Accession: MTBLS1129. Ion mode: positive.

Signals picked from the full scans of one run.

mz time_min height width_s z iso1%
475.504 2.38 8.7e3 3 - -
475.254 2.38 8.2e3 3 2 56
633.333 2.38 6.8e3 3 3 105
221.169 2.38 5.8e3 2 - -
236.073 2.38 4.4e3 31 - -
304.187 2.39 1.3e4 2 - -
114.092 2.39 5.1e3 3 - -
173.091 2.39 4.0e3 2 - -
682.040 2.39 3.3e3 2 3 121
534.291 2.39 9.5e3 2 3 85
332.180 2.39 6.2e3 3 - -
263.101 2.39 3.7e3 2 - -
235.109 2.39 3.3e3 2 - -
400.967 2.40 5.5e3 2 2 39
480.776 2.40 4.4e3 2 2 59
401.220 2.40 4.3e3 3 - -
245.093 2.40 4.2e3 3 - -
282.907 2.40 3.5e3 6 - -
435.223 2.40 2.9e3 2 - -
459.241 2.40 5.0e3 3 2 43
448.250 2.40 4.7e3 1 - -
573.304 2.40 4.4e3 2 2 76
456.235 2.40 3.4e3 2 2 52
692.045 2.40 3.0e3 2 3 100
360.681 2.41 3.7e3 2 - -
480.572 2.41 3.2e3 2 3 63
261.143 2.42 1.0e4 3 - -
271.916 2.42 3.8e3 4 - -
390.187 2.42 5.2e3 3 - -
362.191 2.43 1.5e4 2 1 15
718.306 2.43 6.4e3 2 1 31
378.630 2.43 5.3e3 2 - -
282.903 2.43 4.0e3 5 - -
384.771 2.43 3.3e3 2 2 56
352.149 2.43 3.0e3 2 - -
572.628 2.43 8.4e3 3 3 52
572.286 2.43 8.4e3 2 3 85
429.472 2.43 6.7e3 2 2 44
231.169 2.43 5.7e3 2 - -
572.954 2.43 3.6e3 2 - -
461.985 2.43 3.5e3 2 - -
462.235 2.43 3.2e3 2 - -
283.175 2.44 1.4e4 2 1 13
420.538 2.44 7.1e3 2 3 68
429.719 2.44 5.7e3 3 - -
314.208 2.45 2.9e3 2 - -
316.212 2.45 2.2e4 2 1 16
231.910 2.45 5.3e3 5 - -
130.016 2.46 2.9e3 2 - -
257.979 2.47 1.2e4 10 - -
301.119 2.47 9.6e3 4 - -
382.160 2.47 5.4e3 4 1 25
501.747 2.47 3.7e3 3 2 58
328.700 2.47 3.0e3 3 - -
346.233 2.47 2.9e3 3 - -
436.196 2.48 1.5e4 2 1 22
295.166 2.48 7.0e3 3 - -
506.518 2.48 4.9e3 2 2 31
691.367 2.48 4.7e3 2 2 73
454.727 2.48 4.5e3 2 2 44
414.213 2.48 3.7e3 3 - -
687.327 2.48 2.9e3 3 1 42
272.936 2.48 8.7e3 6 - -
461.248 2.48 7.5e3 3 3 74
458.555 2.48 4.9e3 2 3 66
506.266 2.48 4.0e3 2 2 79
299.170 2.48 3.7e3 2 2 36
324.188 2.49 9.0e3 3 - -
534.741 2.49 4.4e3 2 2 52
258.133 2.49 3.6e3 8 - -
384.771 2.49 1.0e4 2 2 48
145.002 2.49 3.8e3 8 - -
263.138 2.49 3.6e3 2 - -
286.175 2.50 4.4e3 3 - -
177.138 2.50 2.9e3 3 - -
409.209 2.50 4.5e3 3 - -
465.233 2.51 6.4e3 2 1 24
265.153 2.51 4.6e3 3 - -
454.247 2.51 4.2e3 2 - -
258.130 2.51 3.5e3 10 - -
357.214 2.51 3.0e3 2 - -
344.182 2.51 5.3e3 2 - -
222.150 2.51 4.4e3 3 - -
176.554 2.51 3.7e3 71 - -
198.940 2.52 1.5e4 1 - -
188.919 2.52 1.3e4 1 - -
231.910 2.52 9.4e3 3 - -
88.023 2.52 9.3e3 1 - -
100.113 2.52 7.2e3 2 - -
216.951 2.52 5.8e3 3 - -
77.039 2.52 4.8e3 2 - -
229.143 2.52 3.4e3 3 - -
239.966 2.52 1.1e4 7 - -
432.626 2.52 4.4e3 3 - -
293.190 2.52 3.4e3 2 2 46
309.176 2.52 2.9e3 2 - -
585.373 2.53 1.2e4 2 1 32
364.185 2.53 7.7e3 3 - -
540.780 2.53 7.4e3 2 - -
540.529 2.53 5.5e3 2 2 82
432.825 2.53 4.5e3 2 - -
523.234 2.53 1.1e4 2 3 71
257.975 2.53 1.0e4 3 - -
392.677 2.53 7.0e3 3 - -
300.191 2.53 3.2e3 3 - -
765.369 2.54 1.2e4 2 2 83
392.928 2.54 5.6e3 2 - -
784.343 2.54 4.0e3 2 2 60
517.906 2.54 3.0e3 2 3 82
396.871 2.54 6.5e3 3 - -
274.965 2.54 4.4e3 43 - -
145.001 2.54 3.8e3 10 - -
295.127 2.54 3.6e3 2 - -
236.992 2.54 3.1e3 2 - -
551.281 2.55 1.3e4 2 2 56
396.877 2.55 5.9e3 3 3 56
380.504 2.55 3.5e3 2 3 49
415.877 2.55 3.0e3 2 - -
327.200 2.56 1.9e4 2 - -
344.227 2.56 1.3e4 2 1 18
165.046 2.56 4.9e3 60 - -
130.158 2.56 3.7e3 8 - -
322.709 2.56 3.4e3 2 2 30
365.156 2.56 3.2e3 2 - -
396.176 2.56 1.1e4 2 - -
366.166 2.56 6.9e3 2 - -
147.090 2.57 5.9e3 3 1 13
481.223 2.57 4.4e3 3 2 49
357.866 2.58 5.5e3 3 - -
498.921 2.58 3.1e3 3 3 87
395.880 2.58 2.9e3 3 - -
536.296 2.58 2.9e3 2 2 74
579.978 2.58 4.0e3 3 3 59
579.636 2.58 3.8e3 3 - -
279.092 2.59 7.0e3 1 - -
447.000 2.59 7.3e3 2 2 41
447.251 2.59 6.8e3 2 - -
231.907 2.59 5.7e3 8 - -
326.207 2.59 3.1e3 3 - -
246.170 2.60 1.9e4 2 1 11
295.164 2.60 1.4e4 2 1 17
460.238 2.60 3.5e3 3 2 29
595.665 2.60 3.5e3 3 3 103
459.989 2.60 3.2e3 3 - -
241.995 2.60 2.8e3 5 - -
492.275 2.60 3.4e3 2 - -
770.736 2.61 1.6e4 2 - -
660.921 2.61 1.5e4 2 - -
770.566 2.61 1.3e4 2 3 106
771.067 2.61 9.8e3 3 - -
578.302 2.61 9.3e3 2 - -
661.205 2.61 7.6e3 3 - -
924.676 2.61 5.9e3 2 - -
924.476 2.61 5.7e3 3 - -
924.876 2.61 5.6e3 2 - -
660.490 2.61 5.4e3 2 1 38
578.556 2.61 5.2e3 3 - -
545.290 2.61 5.1e3 3 1 29
679.068 2.61 4.4e3 3 - -
925.077 2.61 4.3e3 2 - -
678.927 2.61 4.1e3 3 - -
679.211 2.61 4.0e3 2 - -
661.342 2.61 3.5e3 3 - -
777.060 2.61 3.3e3 3 - -
436.216 2.61 2.9e3 2 2 56
660.773 2.61 1.7e4 2 - -
660.628 2.61 1.3e4 2 - -
661.059 2.61 1.2e4 2 - -
578.430 2.61 7.2e3 2 - -
770.397 2.61 4.6e3 2 1 63
792.078 2.61 3.9e3 3 3 90
642.480 2.61 3.1e3 2 - -
791.906 2.61 3.1e3 2 3 132
207.148 2.62 1.3e4 2 1 12
169.045 2.62 7.6e3 167 - -
578.177 2.62 5.7e3 3 2 62
392.186 2.62 4.6e3 3 2 44
177.137 2.62 3.9e3 6 - -
749.391 2.62 3.1e3 2 - -
642.336 2.62 2.9e3 2 - -
745.417 2.62 7.2e3 2 - -
573.817 2.62 4.6e3 2 2 65
373.216 2.62 3.7e3 2 2 43
168.022 2.62 3.0e3 4 - -
608.312 2.63 8.0e3 3 2 61
271.916 2.63 3.4e3 3 - -
575.339 2.63 1.6e4 2 2 60
586.330 2.63 6.7e3 2 2 66
285.203 2.63 6.2e3 2 - -
597.321 2.63 4.2e3 2 - -
594.311 2.63 3.9e3 5 2 74
605.306 2.63 3.8e3 3 2 74
218.974 2.63 3.4e3 9 - -
383.895 2.64 2.2e4 3 3 63
476.270 2.64 4.5e3 2 2 61
646.775 2.64 3.1e3 2 - -
320.124 2.64 1.2e4 2 1 17
566.055 2.64 3.8e3 2 - -
646.484 2.64 3.5e3 2 - -
565.925 2.64 3.1e3 2 - -
